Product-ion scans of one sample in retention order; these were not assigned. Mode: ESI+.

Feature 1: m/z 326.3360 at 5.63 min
109.110;1000, 115.071;612, 128.172;140, 177.130;636, 224.203;430, 250.996;959, 265.105;579, 278.224;322,
285.258;356

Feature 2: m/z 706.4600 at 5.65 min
85.061;35, 89.057;46, 113.130;36, 217.196;28, 228.120;28, 229.213;29, 271.215;38, 275.193;34,
289.180;27, 297.041;25, 297.244;37, 304.299;35, 305.154;37, 305.299;92, 318.201;30, 353.002;25,
353.361;40, 377.224;25, 393.166;26, 399.188;66, 408.247;26, 409.131;26, 411.093;25, 425.288;32,
486.222;25, 499.307;25, 500.356;27, 517.219;29, 525.323;46, 607.376;38, 648.383;28, 662.071;36,
666.327;32, 685.485;30, 691.388;35, 706.470;1000

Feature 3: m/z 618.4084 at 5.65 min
131.067;37, 133.086;75, 133.109;38, 177.115;31, 189.151;41, 205.106;34, 209.125;50, 214.123;42,
221.146;38, 235.123;33, 263.156;35, 268.224;39, 290.926;53, 299.702;40, 305.150;36, 331.154;36,
335.278;31, 351.952;49, 393.972;72, 405.240;40, 451.145;40, 472.339;41, 499.234;31, 525.427;50,
538.389;33, 539.414;33, 540.001;66, 554.456;33, 557.167;44, 569.307;31, 595.119;32, 607.994;48,
609.322;41, 615.468;49, 616.468;67, 618.417;1000

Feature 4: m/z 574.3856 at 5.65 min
90.091;55, 117.087;43, 133.084;88, 145.045;19, 189.132;47, 228.110;37, 235.155;63, 249.184;53,
253.194;42, 289.153;44, 289.254;30, 322.097;63, 335.243;44, 358.692;12, 359.216;40, 362.169;58,
369.167;51, 371.229;33, 391.260;59, 395.084;32, 397.224;41, 399.172;42, 410.197;36, 411.266;38,
443.165;21, 443.278;32, 484.262;44, 493.370;43, 534.034;34, 553.430;59, 555.387;32, 571.313;44,
572.374;77, 572.441;116, 574.389;1000

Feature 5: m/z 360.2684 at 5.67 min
86.060;62, 115.072;39, 118.090;37, 175.130;32, 188.127;1000, 189.133;106, 190.113;36, 206.138;186,
207.144;38, 212.206;40, 230.208;49, 319.193;39, 341.257;32, 360.273;568

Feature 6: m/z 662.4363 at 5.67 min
89.056;48, 129.119;65, 177.112;47, 181.090;61, 195.100;44, 207.098;62, 228.120;55, 229.122;50,
243.112;44, 247.064;47, 267.231;89, 291.228;65, 304.294;47, 309.176;53, 328.249;44, 338.176;52,
339.183;58, 349.179;119, 359.227;45, 368.208;47, 385.087;61, 399.183;99, 416.097;77, 438.149;49,
442.299;59, 454.127;56, 459.208;51, 538.435;46, 541.380;44, 581.423;57, 633.301;45, 640.395;47,
643.343;52, 660.062;80, 660.495;98, 662.440;1000

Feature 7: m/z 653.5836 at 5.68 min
89.060;83, 133.085;255, 161.117;66, 162.988;74, 213.244;89, 240.232;57, 245.225;64, 263.162;78,
298.238;89, 304.298;1000, 305.301;481, 306.291;73, 314.258;62, 315.190;236, 335.219;83, 335.261;86,
337.173;334, 337.233;144, 339.186;242, 341.103;74, 341.229;89, 347.310;86, 357.281;91, 377.187;74,
378.207;60, 402.323;54, 437.196;88, 440.284;67, 527.294;58, 560.372;70, 576.674;74, 578.432;61,
607.356;53, 638.349;61, 650.382;82, 651.068;69

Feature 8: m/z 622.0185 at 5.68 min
98.981;325, 103.075;366, 131.105;325, 133.079;427, 157.106;439, 167.945;337, 173.114;463, 187.082;411,
187.116;675, 191.075;402, 226.108;545, 226.911;370, 232.919;415, 253.207;427, 270.919;390, 287.176;309,
289.943;370, 290.925;366, 292.936;394, 297.238;301, 307.186;1000, 309.952;549, 315.193;858, 331.950;455,
353.190;374, 411.990;626, 413.971;459, 416.710;411, 475.975;358, 535.312;346, 540.008;374, 549.617;350,
619.301;496, 619.430;565, 619.494;337, 620.411;524

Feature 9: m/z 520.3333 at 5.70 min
121.100;129, 124.999;112, 133.096;113, 147.098;136, 166.060;115, 184.071;622, 187.107;185, 189.041;120,
205.089;138, 205.148;96, 208.091;113, 208.111;112, 210.109;120, 221.127;153, 238.218;153, 284.218;159,
290.067;96, 315.183;127, 317.226;94, 328.256;148, 361.194;174, 383.277;105, 437.327;124, 438.351;113,
441.317;108, 448.061;98, 463.290;108, 464.999;101, 499.226;91, 501.370;98, 502.313;110, 503.334;103,
504.310;200, 505.285;110, 518.337;155, 520.330;1000

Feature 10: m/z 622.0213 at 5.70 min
133.083;81, 141.127;47, 164.953;44, 196.137;60, 206.136;64, 206.966;37, 213.118;43, 221.138;113,
222.140;34, 243.949;35, 248.915;72, 250.095;42, 269.936;43, 293.208;46, 304.290;43, 305.235;36,
309.172;37, 310.705;45, 311.197;37, 315.193;53, 325.209;37, 330.209;48, 337.080;40, 337.178;66,
337.262;42, 341.267;42, 371.186;39, 371.959;43, 413.973;58, 434.189;37, 455.992;64, 477.985;127,
539.994;52, 544.379;63, 619.410;94, 622.030;1000

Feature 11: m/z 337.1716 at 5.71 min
123.082;640, 167.031;126, 181.091;585, 185.130;465, 187.111;109, 189.091;333, 202.928;333, 211.140;388,
213.161;361, 215.150;383, 216.125;191, 230.125;661, 235.162;344, 243.201;580, 254.191;339, 259.194;323,
260.206;339, 271.202;536, 272.208;355, 279.162;393, 281.184;404, 283.204;503, 289.218;1000, 290.207;361,
301.222;306, 302.096;410, 302.209;273, 303.231;590, 317.211;503, 318.207;465, 319.222;306, 320.240;137,
320.294;552, 335.215;563, 335.302;383

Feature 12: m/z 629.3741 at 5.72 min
104.076;48, 162.097;54, 163.118;58, 183.070;47, 187.111;139, 191.130;74, 195.952;44, 203.108;41,
243.214;36, 269.187;35, 271.207;41, 280.732;38, 307.172;38, 315.150;42, 315.193;1000, 315.266;35,
316.201;336, 317.211;227, 319.022;37, 319.225;126, 321.250;43, 324.214;40, 337.160;41, 341.269;74,
356.237;37, 359.207;43, 371.226;51, 421.216;60, 424.914;42, 600.177;37, 602.265;46, 615.419;38,
617.197;41, 621.384;35, 627.353;45, 627.470;58

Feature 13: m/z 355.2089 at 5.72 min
85.097;1000, 107.068;897, 121.098;437, 127.144;449, 130.069;346, 133.099;392, 143.103;386, 169.191;318,
170.193;227, 171.083;295, 187.028;869, 187.120;301, 199.105;187, 246.218;273, 255.210;437, 260.143;420,
262.221;256, 262.941;312, 263.236;841, 268.132;415, 275.259;795, 296.286;392, 297.246;193, 313.197;540,
313.291;358, 315.201;568, 321.227;426, 335.257;455, 337.289;420

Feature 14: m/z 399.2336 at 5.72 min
85.103;91, 107.071;78, 111.119;58, 113.131;83, 121.106;83, 129.106;59, 133.085;47, 134.093;69,
151.096;343, 152.099;53, 152.122;39, 167.177;59, 209.110;41, 229.219;52, 259.111;42, 268.224;41,
290.100;40, 309.164;44, 319.282;1000, 320.282;158, 320.872;35, 321.282;49, 339.195;33, 341.206;40,
359.162;39, 361.166;61, 363.287;39, 375.127;35, 379.315;42, 379.341;67, 380.368;81, 396.971;36,
397.316;69

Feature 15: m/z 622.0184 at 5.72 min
133.088;759, 141.000;373, 146.097;339, 175.147;335, 206.138;390, 228.112;339, 273.226;318, 279.181;502,
284.293;416, 287.936;425, 303.170;386, 308.220;450, 316.196;717, 324.282;343, 333.947;459, 352.949;365,
362.723;485, 363.152;373, 368.123;348, 375.203;429, 393.969;1000, 430.001;343, 457.980;360, 475.990;502,
477.996;682, 510.516;489, 522.404;408, 524.820;408, 525.385;313, 540.011;485, 578.403;429, 596.345;309,
603.389;335, 604.374;369, 606.386;360, 618.306;408

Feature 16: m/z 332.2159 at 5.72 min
163.073;174, 171.081;190, 187.110;470, 188.111;152, 188.143;215, 193.103;236, 199.166;190, 214.175;133,
217.195;193, 249.047;95, 255.239;160, 262.193;201, 273.150;429, 287.201;179, 295.232;204, 296.209;171,
313.143;144, 314.207;220, 315.193;1000, 315.233;188, 316.182;217, 330.194;307

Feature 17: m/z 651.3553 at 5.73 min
131.072;282, 133.095;400, 146.092;375, 173.118;396, 175.083;250, 179.132;264, 205.142;272, 206.149;221,
226.214;211, 241.073;232, 267.231;729, 271.202;293, 304.297;629, 313.213;246, 313.233;236, 317.222;243,
333.211;311, 337.178;586, 347.189;268, 363.150;254, 373.183;325, 379.109;246, 392.261;218, 393.203;264,
397.136;221, 406.236;275, 409.232;307, 529.379;343, 531.381;261, 587.391;211, 599.360;311, 632.335;236,
648.448;721, 649.321;1000, 649.402;307, 649.459;368

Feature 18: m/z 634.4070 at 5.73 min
87.041;221, 101.058;171, 147.102;179, 148.105;200, 161.126;285, 173.994;177, 187.114;374, 194.053;203,
202.098;250, 205.138;188, 210.128;323, 231.141;203, 255.160;179, 257.165;197, 257.194;194, 263.212;259,
271.205;203, 273.216;191, 310.169;188, 315.203;221, 318.215;309, 319.222;1000, 329.177;215, 399.168;206,
400.300;174, 424.329;247, 455.316;182, 472.252;238, 503.276;177, 560.422;182, 579.997;200, 615.308;276,
615.453;206, 616.682;182, 631.353;706, 632.368;603

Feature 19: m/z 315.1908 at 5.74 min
115.050;55, 129.068;45, 133.097;36, 146.070;32, 150.059;34, 163.109;88, 173.134;42, 174.895;43,
180.148;42, 187.110;584, 188.113;25, 199.088;32, 199.114;87, 200.111;36, 210.137;42, 213.126;77,
215.131;30, 217.197;36, 227.138;35, 227.171;41, 241.192;36, 253.174;64, 253.195;49, 255.171;37,
271.209;76, 273.149;35, 277.240;31, 287.166;43, 295.223;40, 296.243;63, 299.252;19, 315.194;1000

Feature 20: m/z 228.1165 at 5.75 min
83.089;110, 185.128;88, 186.953;71, 209.194;74, 211.126;75, 223.046;131, 228.119;1000

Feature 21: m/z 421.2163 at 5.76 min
127.144;32, 149.129;37, 241.195;38, 273.220;33, 284.149;34, 299.159;41, 317.174;79, 320.274;33,
340.197;30, 341.266;1000, 342.267;195, 343.264;54, 369.243;37, 379.118;53, 397.121;38, 421.214;191

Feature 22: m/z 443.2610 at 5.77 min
83.080;71, 85.101;74, 101.022;58, 133.086;60, 142.931;51, 173.151;60, 195.121;214, 206.133;57,
213.165;80, 222.204;57, 223.119;76, 249.171;73, 257.171;67, 257.192;88, 283.197;112, 285.183;45,
296.112;47, 297.239;51, 361.296;90, 363.269;82, 363.310;1000, 364.162;61, 364.312;107, 365.165;43,
365.337;91, 381.167;191, 385.334;45, 401.175;55, 402.164;64, 404.176;112, 410.196;49, 423.335;108,
424.172;49, 424.205;60, 424.339;71, 441.360;88

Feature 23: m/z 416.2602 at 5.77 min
89.055;302, 133.065;514, 133.085;233, 212.146;302, 219.075;139, 220.032;53, 255.116;290, 275.202;265,
281.136;506, 282.152;229, 306.161;57, 319.282;1000, 319.741;114, 319.973;73, 320.282;890, 330.941;425,
335.323;220, 336.308;241, 337.311;241, 343.242;335, 351.247;282, 355.263;204, 363.145;184, 369.305;400,
375.006;220, 377.205;392, 398.300;649, 399.331;122, 414.433;220

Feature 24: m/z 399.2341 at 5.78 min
89.067;62, 99.115;49, 105.068;36, 113.133;102, 125.136;59, 151.096;330, 152.103;34, 161.123;31,
173.131;38, 178.138;51, 191.180;45, 213.267;36, 228.123;39, 231.051;91, 237.224;49, 257.217;47,
279.222;47, 296.293;1000, 297.294;344, 297.763;33, 298.296;33, 319.281;877, 320.284;218, 323.201;45,
339.183;33, 340.204;39, 343.820;43, 353.230;57, 363.195;34, 379.319;57, 397.327;45

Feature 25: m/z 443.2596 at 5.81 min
89.057;54, 103.077;78, 107.068;62, 133.083;91, 135.103;63, 149.022;81, 153.056;79, 184.119;54,
188.101;68, 195.122;174, 196.125;107, 213.045;61, 219.174;53, 221.138;62, 239.169;61, 275.173;56,
283.195;130, 284.160;92, 299.174;58, 301.229;81, 301.762;56, 321.263;53, 323.231;67, 340.266;94,
363.150;127, 363.309;1000, 364.148;53, 364.313;267, 381.165;78, 404.172;135, 406.458;60, 422.371;64,
424.341;108, 441.258;52, 441.363;68, 443.265;53

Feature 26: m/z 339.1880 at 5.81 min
135.116;476, 137.128;671, 173.130;462, 177.112;538, 225.124;664, 249.223;504, 251.235;581, 280.154;720,
282.049;630, 295.209;392, 297.161;609, 297.214;630, 302.218;840, 303.222;1000, 319.222;532, 320.221;301,
320.243;427, 322.267;469, 323.245;350, 337.114;616, 337.177;441, 337.238;434

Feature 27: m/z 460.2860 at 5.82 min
115.078;102, 144.100;94, 147.121;93, 157.014;90, 174.136;127, 177.114;217, 179.112;122, 188.129;116,
193.091;97, 195.119;255, 206.127;100, 209.154;149, 213.157;94, 217.195;104, 257.184;89, 270.248;115,
280.192;176, 299.158;115, 299.174;138, 300.162;94, 306.322;158, 307.177;101, 309.175;123, 309.235;94,
317.181;489, 318.181;190, 325.754;123, 340.157;104, 363.311;1000, 364.312;253, 380.331;395, 381.125;89,
423.326;119, 443.272;123, 444.262;94, 458.326;123

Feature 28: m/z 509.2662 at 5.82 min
83.087;49, 107.964;30, 139.150;37, 157.081;38, 172.088;39, 173.126;31, 211.175;36, 219.122;30,
240.147;33, 251.048;41, 262.135;32, 277.231;30, 283.203;48, 293.197;31, 339.244;34, 385.295;537,
386.295;252, 419.278;34, 427.293;41, 428.314;44, 429.318;1000, 430.322;186, 440.895;31, 446.324;45,
465.237;70, 465.265;67, 465.296;31, 466.249;46, 473.349;37, 475.335;34, 493.323;52, 506.782;31

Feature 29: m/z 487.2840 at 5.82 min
89.058;201, 134.090;129, 136.123;153, 143.106;144, 163.145;183, 175.153;123, 176.078;145, 199.083;222,
207.121;119, 227.185;119, 234.952;144, 239.147;427, 257.176;116, 257.249;121, 319.212;132, 333.195;153,
353.274;118, 363.152;123, 406.348;142, 407.338;1000, 408.153;112, 408.335;860, 408.371;455, 413.719;185,
426.209;112, 432.132;172, 440.190;157, 442.023;119, 443.355;151, 448.186;121, 448.291;159, 453.324;179,
464.266;142, 469.293;159, 471.308;198, 484.332;162

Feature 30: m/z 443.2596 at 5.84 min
107.070;37, 133.085;57, 133.100;35, 151.084;51, 177.106;40, 185.133;37, 195.120;264, 195.145;54,
196.123;32, 219.141;49, 223.161;49, 225.165;33, 227.130;47, 233.153;57, 257.174;68, 257.265;42,
283.191;71, 316.092;36, 355.209;45, 363.164;33, 363.309;1000, 364.310;133, 375.178;30, 381.165;72,
382.180;41, 403.191;51, 404.163;48, 408.318;42, 430.088;35, 441.213;37, 441.336;32

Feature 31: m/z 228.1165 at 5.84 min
105.933;54, 107.083;79, 117.981;97, 145.927;84, 163.149;88, 166.003;118, 169.086;78, 169.159;57,
176.827;17, 186.954;78, 203.134;21, 228.119;1000

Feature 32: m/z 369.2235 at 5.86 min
85.102;1000, 99.115;255, 113.130;202, 127.146;383, 142.048;202, 147.118;170, 186.134;144, 187.028;850,
187.148;194, 205.015;134, 232.120;130, 235.170;109, 265.155;77, 268.261;125, 277.203;148, 278.216;249,
282.279;97, 289.273;186, 322.307;148, 326.849;109, 327.202;194, 328.193;47, 329.194;75, 344.154;162,
345.218;148, 347.116;109, 349.270;113, 351.245;360, 352.282;138, 357.179;156, 367.184;99, 367.240;73

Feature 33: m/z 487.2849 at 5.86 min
133.091;103, 145.126;63, 167.093;101, 171.114;76, 177.109;82, 184.178;99, 188.129;71, 189.127;80,
213.118;90, 226.212;80, 239.147;214, 253.152;82, 258.264;100, 302.091;98, 328.200;98, 330.223;79,
342.233;89, 374.138;67, 381.160;75, 407.180;202, 407.262;86, 407.332;1000, 407.426;82, 408.354;442,
410.356;67, 421.276;89, 422.694;69, 439.784;131, 444.168;75, 448.121;100, 449.147;72, 459.805;76,
462.184;74, 466.351;86, 484.318;96, 485.362;115

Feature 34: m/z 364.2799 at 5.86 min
133.083;192, 145.103;211, 181.099;244, 201.157;136, 226.170;122, 239.162;180, 255.210;171, 267.228;152,
289.219;117, 319.225;1000, 322.249;197, 323.195;169, 337.370;82, 345.287;199, 347.260;159, 348.264;152

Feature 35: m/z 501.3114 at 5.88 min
163.146;122, 172.174;118, 175.094;91, 176.114;118, 187.145;537, 188.151;315, 193.121;79, 199.148;91,
201.163;119, 203.140;108, 222.152;78, 235.159;78, 239.148;130, 239.191;91, 246.071;101, 249.166;87,
311.254;83, 331.233;79, 395.292;146, 407.333;289, 409.305;511, 411.318;112, 413.306;234, 419.235;121,
419.298;129, 424.365;388, 437.312;162, 455.317;225, 456.342;83, 465.301;195, 481.369;143, 483.314;88,
484.310;161, 498.402;80, 499.414;127, 501.318;1000

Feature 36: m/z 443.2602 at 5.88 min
85.105;60, 113.061;58, 115.065;77, 131.075;94, 151.096;51, 161.057;78, 169.194;58, 177.107;96,
186.094;76, 186.195;49, 195.122;358, 196.124;55, 219.192;74, 221.065;57, 239.150;74, 240.188;78,
249.113;96, 259.288;57, 275.077;76, 279.121;65, 352.141;71, 353.281;54, 355.298;63, 363.309;1000,
364.311;237, 366.309;66, 381.156;100, 385.163;88, 419.153;58, 419.218;54, 423.378;72, 424.110;47,
425.147;71, 430.211;77, 441.298;154, 441.347;60

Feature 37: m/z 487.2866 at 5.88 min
127.147;78, 133.083;239, 167.033;49, 177.110;100, 191.130;161, 195.120;58, 239.150;383, 243.143;82,
270.242;49, 302.202;59, 351.330;62, 367.283;109, 372.670;60, 387.183;65, 403.110;54, 405.190;59,
407.176;55, 407.336;1000, 407.435;65, 408.335;295, 408.367;220, 409.341;193, 409.374;60, 411.778;49,
418.192;55, 425.185;51, 428.208;81, 438.783;78, 440.289;59, 446.288;63, 448.209;100, 467.359;81,
469.312;58, 477.306;53, 484.296;78, 485.290;62

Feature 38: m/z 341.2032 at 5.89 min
125.059;171, 139.113;118, 199.131;213, 201.162;139, 203.136;192, 210.101;154, 229.153;207, 237.750;78,
255.205;169, 257.140;146, 270.236;116, 299.070;173, 305.166;84, 313.237;89, 322.240;192, 323.198;778,
324.196;173, 325.199;78, 327.868;135, 337.831;122, 339.194;118, 339.228;211, 341.205;1000

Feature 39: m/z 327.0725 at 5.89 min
123.111;102, 153.069;72, 183.205;121, 185.993;58, 216.022;30, 223.208;103, 226.216;170, 227.080;107,
227.218;67, 261.138;120, 267.139;92, 268.274;76, 282.288;110, 283.173;79, 285.274;111, 291.223;72,
295.180;107, 308.269;75, 310.085;85, 322.671;157, 325.228;62, 325.251;70, 325.318;1000, 327.073;511

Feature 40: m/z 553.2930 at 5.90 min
429.317;261, 430.323;46, 473.343;1000, 474.344;267, 475.349;74, 550.622;66, 551.324;95, 551.634;35

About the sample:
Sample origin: Homo sapiens
MS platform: maXis
Preparation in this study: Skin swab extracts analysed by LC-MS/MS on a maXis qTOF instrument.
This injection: material: skin swab extract
Dataset: skin swabs
Keywords: skin swabs, lesions
MassIVE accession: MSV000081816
